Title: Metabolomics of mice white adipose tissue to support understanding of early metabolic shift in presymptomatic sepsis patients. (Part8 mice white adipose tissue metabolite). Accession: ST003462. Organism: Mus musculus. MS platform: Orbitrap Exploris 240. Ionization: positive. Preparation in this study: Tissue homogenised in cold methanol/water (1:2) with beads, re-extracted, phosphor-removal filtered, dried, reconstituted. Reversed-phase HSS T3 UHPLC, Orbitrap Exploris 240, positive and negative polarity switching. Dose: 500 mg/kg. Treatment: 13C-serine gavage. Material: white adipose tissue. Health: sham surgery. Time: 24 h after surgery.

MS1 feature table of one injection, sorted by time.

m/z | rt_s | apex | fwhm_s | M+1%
153.066 | 296 | 8.9e5 | 3 | -
154.050 | 296 | 3.1e5 | 3 | -
238.144 | 296 | 2.8e5 | 14 | -
168.065 | 296 | 1.1e5 | 3 | -
253.118 | 297 | 6.3e5 | 3 | -
278.125 | 297 | 1.5e5 | 3 | -
322.213 | 297 | 1.3e5 | 3 | -
124.076 | 297 | 1.0e5 | 4 | -
416.262 | 298 | 1.0e5 | 3 | -
176.092 | 299 | 2.2e5 | 2 | -
186.185 | 299 | 1.4e5 | 3 | -
178.123 | 299 | 1.3e5 | 11 | -
131.070 | 299 | 3.8e5 | 3 | -
482.236 | 299 | 2.2e5 | 3 | -
385.129 | 300 | 1.1e6 | 3 | 16
239.103 | 300 | 5.6e5 | 3 | -
478.108 | 300 | 4.9e5 | 3 | -
232.154 | 301 | 8.6e5 | 3 | -
336.096 | 301 | 6.3e5 | 3 | -
246.206 | 301 | 4.4e5 | 3 | -
225.121 | 301 | 2.1e5 | 3 | -
375.235 | 301 | 1.7e5 | 5 | -
222.112 | 301 | 1.1e6 | 11 | -
80.049 | 301 | 8.6e5 | 6 | -
436.272 | 302 | 1.1e6 | 3 | 45
340.198 | 302 | 6.9e5 | 3 | -
487.360 | 302 | 1.4e5 | 3 | -
155.082 | 302 | 1.4e5 | 3 | -
359.240 | 303 | 9.9e5 | 3 | -
387.271 | 303 | 5.3e5 | 3 | -
471.220 | 303 | 4.8e5 | 2 | -
429.192 | 303 | 2.8e5 | 3 | -
257.113 | 303 | 2.0e5 | 3 | -
347.229 | 303 | 1.3e5 | 3 | -
437.251 | 303 | 1.3e5 | 3 | -
575.125 | 303 | 1.1e6 | 3 | -
529.225 | 303 | 8.3e5 | 3 | -
138.043 | 303 | 6.2e5 | 3 | -
599.090 | 303 | 4.6e5 | 3 | 29
365.218 | 303 | 4.5e5 | 3 | -
369.013 | 303 | 4.1e5 | 3 | -
153.066 | 303 | 3.3e5 | 3 | -
359.180 | 303 | 3.1e5 | 3 | -
313.126 | 303 | 2.6e5 | 4 | -
315.679 | 303 | 1.8e5 | 3 | -
327.122 | 303 | 1.7e5 | 3 | -
635.941 | 303 | 1.4e5 | 3 | -
457.154 | 303 | 1.2e5 | 2 | -
741.596 | 303 | 1.2e5 | 4 | 123
459.292 | 303 | 1.2e5 | 3 | -
187.108 | 303 | 1.2e5 | 3 | -
398.203 | 303 | 1.2e5 | 3 | -
310.176 | 304 | 9.6e5 | 9 | 17
362.086 | 304 | 8.5e5 | 3 | -
412.248 | 304 | 4.6e5 | 3 | 53
741.765 | 304 | 2.3e5 | 3 | -
489.664 | 304 | 2.1e5 | 3 | 80
388.255 | 304 | 1.2e5 | 2 | -
417.246 | 305 | 1.1e6 | 3 | 19
115.075 | 305 | 1.9e5 | 29 | -
217.118 | 305 | 1.5e5 | 2 | -
818.361 | 305 | 1.2e5 | 5 | -
73.028 | 305 | 1.0e5 | 5 | -
223.118 | 305 | 1.1e6 | 22 | 11
345.225 | 305 | 8.9e5 | 3 | -
274.176 | 305 | 4.3e5 | 3 | -
402.246 | 305 | 3.6e5 | 3 | -
201.123 | 305 | 2.1e5 | 3 | -
415.146 | 305 | 2.1e5 | 2 | -
316.187 | 305 | 1.9e5 | 3 | -
199.144 | 305 | 1.3e5 | 3 | -
750.248 | 305 | 1.1e5 | 4 | -
348.036 | 305 | 1.1e5 | 5 | -
750.332 | 305 | 1.1e5 | 3 | -
314.091 | 306 | 1.1e6 | 3 | 29
245.100 | 306 | 4.2e5 | 14 | -
627.175 | 306 | 3.3e5 | 3 | -
315.095 | 306 | 3.2e5 | 3 | -
359.265 | 307 | 4.7e5 | 5 | 16
199.180 | 307 | 4.2e5 | 10 | 11
374.240 | 307 | 3.2e5 | 3 | -
269.113 | 307 | 2.1e5 | 3 | -
306.081 | 307 | 1.1e6 | 3 | 13
189.123 | 307 | 5.7e5 | 3 | -
517.144 | 307 | 4.0e5 | 3 | -
527.678 | 307 | 3.9e5 | 3 | 68
246.206 | 307 | 2.8e5 | 3 | -
331.234 | 307 | 2.7e5 | 3 | -
322.055 | 307 | 2.4e5 | 3 | -
200.165 | 307 | 1.6e5 | 3 | -
112.051 | 307 | 1.4e5 | 5 | -
488.235 | 307 | 1.4e5 | 3 | -
326.182 | 307 | 1.3e5 | 3 | -
86.096 | 308 | 1.1e6 | 3 | -
271.075 | 308 | 8.3e5 | 4 | 11
332.182 | 308 | 2.6e5 | 3 | -
331.198 | 308 | 2.2e5 | 3 | -
401.214 | 308 | 2.1e5 | 3 | -
290.171 | 308 | 1.7e5 | 3 | -
442.277 | 308 | 1.3e5 | 3 | -
348.070 | 309 | 8.7e5 | 3 | -
187.144 | 309 | 1.8e5 | 3 | -
363.170 | 309 | 1.2e5 | 3 | -
173.078 | 309 | 7.5e5 | 3 | -
133.086 | 309 | 5.1e5 | 3 | -
168.123 | 309 | 4.6e5 | 3 | -
280.129 | 309 | 4.3e5 | 3 | -
181.064 | 309 | 4.2e5 | 3 | -
409.219 | 309 | 3.7e5 | 3 | -
311.127 | 309 | 2.9e5 | 3 | -
286.176 | 309 | 2.4e5 | 3 | -
436.724 | 309 | 1.9e5 | 3 | -
387.272 | 309 | 1.8e5 | 6 | -
529.825 | 309 | 1.2e5 | 4 | 67
346.091 | 310 | 4.7e5 | 3 | -
318.166 | 310 | 1.9e5 | 3 | -
378.081 | 310 | 1.9e5 | 3 | -
485.235 | 311 | 5.0e5 | 3 | -
347.229 | 311 | 1.4e5 | 3 | -
521.174 | 311 | 1.1e5 | 3 | -
369.140 | 311 | 1.2e6 | 3 | -
567.101 | 311 | 1.1e6 | 3 | 22
159.028 | 311 | 6.2e5 | 5 | -
138.043 | 311 | 6.0e5 | 3 | -
99.044 | 311 | 4.4e5 | 2 | -
236.128 | 311 | 2.8e5 | 10 | 17
467.225 | 311 | 2.4e5 | 3 | -
353.018 | 311 | 1.9e5 | 3 | -
473.239 | 311 | 1.8e5 | 3 | -
90.055 | 311 | 1.7e5 | 3 | -
297.130 | 311 | 1.7e5 | 4 | -
236.970 | 311 | 1.6e5 | 3 | -
124.076 | 311 | 1.3e5 | 5 | -
243.183 | 312 | 1.1e6 | 3 | 31
485.359 | 312 | 5.6e5 | 3 | -
361.245 | 312 | 2.7e5 | 3 | -
345.213 | 312 | 2.4e5 | 3 | -
460.276 | 312 | 2.1e5 | 3 | -
487.299 | 312 | 2.0e5 | 3 | -
391.219 | 312 | 1.1e5 | 3 | -
359.240 | 313 | 9.2e5 | 3 | -
451.026 | 313 | 5.2e5 | 3 | 63
619.004 | 313 | 2.0e5 | 3 | 81
205.064 | 313 | 1.7e5 | 3 | -
71.049 | 313 | 1.4e5 | 4 | -
451.777 | 313 | 1.1e5 | 3 | -
244.191 | 313 | 1.1e6 | 3 | -
451.276 | 313 | 5.7e5 | 3 | -
644.255 | 313 | 1.7e5 | 5 | -
644.505 | 313 | 1.4e5 | 3 | -
416.005 | 313 | 1.4e5 | 3 | -
208.133 | 314 | 1.2e6 | 5 | 12
310.140 | 314 | 5.8e5 | 3 | -
331.234 | 314 | 5.7e5 | 3 | -
373.185 | 314 | 4.9e5 | 3 | 43
736.149 | 314 | 1.7e5 | 5 | -
404.187 | 314 | 1.6e5 | 3 | -
736.434 | 314 | 1.4e5 | 5 | -
644.130 | 314 | 1.1e5 | 4 | 88
86.096 | 315 | 6.1e5 | 3 | -
216.196 | 315 | 2.5e5 | 3 | -
378.133 | 315 | 2.0e5 | 3 | -
429.189 | 315 | 2.0e5 | 3 | -
606.037 | 315 | 1.7e5 | 3 | -
644.381 | 315 | 1.4e5 | 4 | -
736.291 | 315 | 1.4e5 | 4 | -
211.105 | 315 | 1.3e5 | 2 | -
373.882 | 315 | 1.2e5 | 3 | -
160.076 | 315 | 9.5e5 | 3 | 11
306.060 | 315 | 8.6e5 | 3 | -
153.054 | 315 | 8.5e5 | 3 | -
153.041 | 315 | 7.4e5 | 3 | -
135.030 | 315 | 4.8e5 | 3 | -
520.190 | 315 | 3.4e5 | 3 | -
368.029 | 315 | 3.1e5 | 3 | -
542.172 | 315 | 2.0e5 | 3 | -
110.035 | 315 | 1.9e5 | 3 | -
167.056 | 315 | 1.7e5 | 3 | -
887.748 | 315 | 1.3e5 | 3 | -
177.102 | 315 | 1.3e5 | 3 | -
634.680 | 315 | 1.3e5 | 4 | -
239.648 | 315 | 1.2e5 | 2 | -
174.039 | 315 | 1.1e5 | 3 | -
553.298 | 316 | 3.9e5 | 2 | -
597.123 | 316 | 3.3e5 | 3 | -
740.124 | 316 | 1.9e5 | 3 | -
739.959 | 316 | 1.5e5 | 4 | 92
331.198 | 316 | 1.4e5 | 3 | -
740.461 | 316 | 1.1e5 | 4 | -
283.129 | 316 | 1.1e5 | 3 | -
887.949 | 316 | 1.0e5 | 4 | -
219.134 | 317 | 4.5e5 | 3 | -
260.160 | 317 | 4.3e5 | 3 | -
165.031 | 317 | 3.0e5 | 8 | -
625.131 | 317 | 1.8e5 | 3 | -
634.537 | 317 | 1.5e5 | 3 | -
624.880 | 317 | 1.3e5 | 3 | -
260.197 | 317 | 3.5e5 | 3 | -
347.052 | 317 | 1.0e5 | 4 | -
253.118 | 318 | 8.6e5 | 3 | -
